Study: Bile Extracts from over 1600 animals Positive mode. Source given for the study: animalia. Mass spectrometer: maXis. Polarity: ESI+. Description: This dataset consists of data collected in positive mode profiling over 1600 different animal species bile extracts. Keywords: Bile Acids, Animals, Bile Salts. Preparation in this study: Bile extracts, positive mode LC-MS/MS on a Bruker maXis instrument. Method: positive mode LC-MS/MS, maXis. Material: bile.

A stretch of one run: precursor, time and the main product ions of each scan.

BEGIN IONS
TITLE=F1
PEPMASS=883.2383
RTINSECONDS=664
226.948 5
237.081 50
238.082 10
239.074 13
270.972 23
336.931 6
406.936 7
430.911 6
812.521 5
883.244 100
END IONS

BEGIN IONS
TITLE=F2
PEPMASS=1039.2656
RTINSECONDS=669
401.103 23
475.120 70
476.125 24
541.123 69
542.126 32
549.146 26
971.273 100
972.280 93
973.265 68
974.278 44
END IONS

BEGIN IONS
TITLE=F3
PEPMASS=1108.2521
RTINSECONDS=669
430.915 4
475.119 6
971.039 4
971.271 100
972.276 97
973.080 6
973.274 86
974.272 52
975.272 19
976.266 7
END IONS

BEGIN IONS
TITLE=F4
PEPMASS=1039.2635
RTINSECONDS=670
475.121 76
476.122 28
541.118 80
542.122 32
543.120 24
549.141 24
971.274 100
972.275 90
973.275 84
974.273 42
END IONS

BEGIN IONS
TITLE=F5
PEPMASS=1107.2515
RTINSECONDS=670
475.116 3
476.127 3
541.115 3
971.275 100
972.095 3
972.276 86
973.275 72
974.271 44
975.276 15
976.265 6
END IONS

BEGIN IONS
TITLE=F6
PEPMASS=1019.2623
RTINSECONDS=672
237.080 6
355.071 3
356.076 3
357.068 3
361.029 3
430.089 3
1016.991 3
1017.069 4
1017.262 100
1019.261 83
END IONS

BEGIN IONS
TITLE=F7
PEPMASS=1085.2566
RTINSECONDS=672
447.087 27
467.101 28
521.107 67
522.108 25
541.120 81
542.123 45
1017.261 100
1018.262 97
1019.263 87
1020.265 44
END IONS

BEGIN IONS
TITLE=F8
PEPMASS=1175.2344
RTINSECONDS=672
158.962 49
226.952 100
475.123 18
521.110 37
541.126 22
542.119 15
971.270 26
972.275 37
973.277 21
974.271 18
END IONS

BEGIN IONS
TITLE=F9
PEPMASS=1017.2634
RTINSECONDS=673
237.080 12
299.062 8
355.069 13
356.069 9
357.066 6
359.027 6
371.102 6
373.090 6
431.092 6
1017.266 100
END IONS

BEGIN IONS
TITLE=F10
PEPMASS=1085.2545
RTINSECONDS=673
447.092 27
467.104 24
521.110 65
522.111 33
541.120 63
542.122 30
1017.265 100
1018.265 95
1019.267 84
1020.263 44
END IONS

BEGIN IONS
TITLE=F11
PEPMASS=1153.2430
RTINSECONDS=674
521.108 3
541.122 3
1017.000 3
1017.263 100
1018.115 6
1018.265 88
1019.263 85
1020.265 46
1021.263 19
1022.279 6
END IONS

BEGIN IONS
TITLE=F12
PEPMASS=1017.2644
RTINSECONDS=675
237.079 8
238.082 3
299.062 5
355.068 12
356.068 6
357.068 5
359.028 6
371.101 5
429.087 4
1017.262 100
END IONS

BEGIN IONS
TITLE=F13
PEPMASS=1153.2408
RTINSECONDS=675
541.124 3
1017.016 3
1017.094 6
1017.267 100
1018.025 3
1018.263 100
1019.262 88
1020.259 43
1021.262 21
1022.275 6
END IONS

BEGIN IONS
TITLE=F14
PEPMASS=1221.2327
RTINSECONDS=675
158.963 48
226.950 100
447.088 7
521.109 15
541.114 6
1017.266 28
1018.261 29
1019.144 6
1019.264 27
1020.258 13
END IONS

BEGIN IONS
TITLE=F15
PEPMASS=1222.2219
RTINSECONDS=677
158.964 54
226.951 100
447.095 7
521.114 15
541.126 8
1017.264 24
1018.247 19
1019.269 22
1020.267 12
1021.249 6
END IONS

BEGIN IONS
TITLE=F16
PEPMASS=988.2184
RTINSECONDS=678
223.062 8
226.944 5
299.058 12
355.067 13
356.071 11
357.068 9
358.072 7
359.026 10
371.098 6
988.215 100
END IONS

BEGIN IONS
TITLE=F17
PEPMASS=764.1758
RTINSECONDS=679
167.056 20
169.044 11
225.047 15
226.953 11
242.090 12
299.058 20
300.060 17
301.054 16
359.023 17
764.178 100
END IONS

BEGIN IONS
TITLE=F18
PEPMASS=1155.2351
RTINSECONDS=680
226.951 9
1017.143 12
1017.261 100
1018.101 8
1018.261 78
1019.262 80
1020.268 48
1021.174 10
1021.265 27
1022.273 9
END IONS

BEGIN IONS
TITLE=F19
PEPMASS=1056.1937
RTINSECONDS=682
467.098 50
468.097 30
491.061 54
541.117 34
565.077 100
566.079 45
567.080 36
987.207 39
988.218 42
989.213 43
END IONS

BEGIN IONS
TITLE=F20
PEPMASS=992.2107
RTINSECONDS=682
987.212 4
988.212 59
989.209 100
990.030 3
990.207 68
992.205 17
END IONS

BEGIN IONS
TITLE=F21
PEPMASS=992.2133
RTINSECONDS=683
987.215 5
988.011 3
988.211 59
988.995 3
989.210 100
990.210 69
992.212 19
END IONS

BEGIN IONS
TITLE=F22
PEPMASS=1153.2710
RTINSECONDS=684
355.065 4
356.064 3
371.093 3
1017.263 6
1018.256 4
1019.261 4
1020.254 3
1151.013 3
1151.278 100
1153.278 99
END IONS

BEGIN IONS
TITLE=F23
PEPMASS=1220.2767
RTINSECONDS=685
467.099 27
541.119 100
542.120 48
543.117 32
615.139 39
655.131 38
1151.284 43
1152.284 54
1153.281 51
1154.289 32
END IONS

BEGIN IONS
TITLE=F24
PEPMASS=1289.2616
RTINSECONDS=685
541.118 13
543.118 5
1151.287 88
1152.283 98
1153.281 100
1154.281 71
1155.285 41
1156.280 19
1157.257 6
1157.306 5
END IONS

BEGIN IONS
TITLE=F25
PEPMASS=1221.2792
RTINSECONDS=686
467.101 27
541.120 100
542.122 52
543.120 34
615.139 41
655.133 44
1151.289 49
1152.291 60
1153.291 54
1154.287 42
END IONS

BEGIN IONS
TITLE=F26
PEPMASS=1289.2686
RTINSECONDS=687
541.123 13
615.141 7
655.137 8
1151.292 90
1152.289 100
1153.291 100
1154.291 66
1155.284 41
1156.282 21
1157.274 8
END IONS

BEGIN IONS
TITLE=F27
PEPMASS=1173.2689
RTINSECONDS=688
355.068 17
467.097 34
468.104 13
541.114 100
542.124 38
543.117 29
615.140 29
616.136 16
656.136 16
729.149 13
END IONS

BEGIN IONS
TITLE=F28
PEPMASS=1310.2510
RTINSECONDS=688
467.096 29
541.118 100
542.122 26
543.120 32
544.119 20
581.112 17
615.138 29
616.145 16
655.133 33
656.139 22
END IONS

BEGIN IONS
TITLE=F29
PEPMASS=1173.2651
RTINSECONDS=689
285.033 14
467.101 39
468.095 17
541.114 100
542.114 51
543.116 25
615.135 24
616.137 14
655.119 30
656.132 15
END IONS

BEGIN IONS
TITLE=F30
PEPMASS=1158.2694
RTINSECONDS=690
223.059 2
1153.094 4
1153.281 48
1153.976 3
1154.278 97
1154.959 2
1155.278 100
1156.275 62
1158.278 12
END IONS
